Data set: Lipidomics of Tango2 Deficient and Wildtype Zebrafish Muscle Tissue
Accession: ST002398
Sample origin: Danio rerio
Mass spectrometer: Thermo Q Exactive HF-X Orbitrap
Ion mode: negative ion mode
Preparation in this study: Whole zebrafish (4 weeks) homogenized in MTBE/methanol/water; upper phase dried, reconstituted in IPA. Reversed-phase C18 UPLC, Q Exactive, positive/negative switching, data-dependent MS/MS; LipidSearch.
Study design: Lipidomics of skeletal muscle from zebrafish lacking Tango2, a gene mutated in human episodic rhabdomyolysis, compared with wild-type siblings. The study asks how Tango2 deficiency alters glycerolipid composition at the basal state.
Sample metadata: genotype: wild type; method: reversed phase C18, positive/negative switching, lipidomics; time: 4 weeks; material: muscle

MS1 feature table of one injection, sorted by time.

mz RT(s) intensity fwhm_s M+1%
788.1269 591 1.2e6 6 -
761.5168 591 1.1e6 12 -
641.0920 591 9.5e5 7 -
673.4831 591 7.8e5 10 -
630.0445 591 7.4e5 10 -
1007.9011 592 2.4e6 17 72
749.5165 592 1.9e6 7 -
844.5782 592 1.3e6 10 -
1587.1298 592 1.2e6 7 -
1508.0848 594 2.7e6 10 86
1634.1406 594 2.7e6 7 134
870.5892 594 2.7e6 10 -
1646.1428 594 2.4e6 5 88
1660.1566 594 2.3e6 6 80
1672.1541 594 1.8e6 6 101
642.5153 594 1.5e6 7 -
906.6181 594 1.1e6 6 -
1567.1490 595 2.6e6 5 114
860.6160 595 2.4e6 7 52
301.2174 595 1.1e6 14 -
1502.0638 595 1.0e6 5 -
688.4947 596 2.7e6 7 -
760.5604 596 2.4e6 6 -
1518.1256 596 1.8e6 6 58
1452.0470 596 1.6e6 5 142
1429.0848 596 1.5e6 5 -
737.5397 596 1.1e6 6 -
905.6141 596 1.0e6 5 -
1044.8622 596 1.0e6 12 -
1478.0633 597 2.8e6 7 -
1017.8416 597 2.1e6 9 71
781.6336 597 1.7e6 5 -
1449.0840 597 1.6e6 7 -
738.5444 597 1.0e6 7 -
760.5248 597 7.9e5 15 -
306.9991 597 6.6e5 16 -
1540.2055 598 2.5e6 5 75
1504.0780 598 2.0e6 9 -
1565.9676 598 7.0e5 16 -
1465.9763 598 5.3e5 5 -
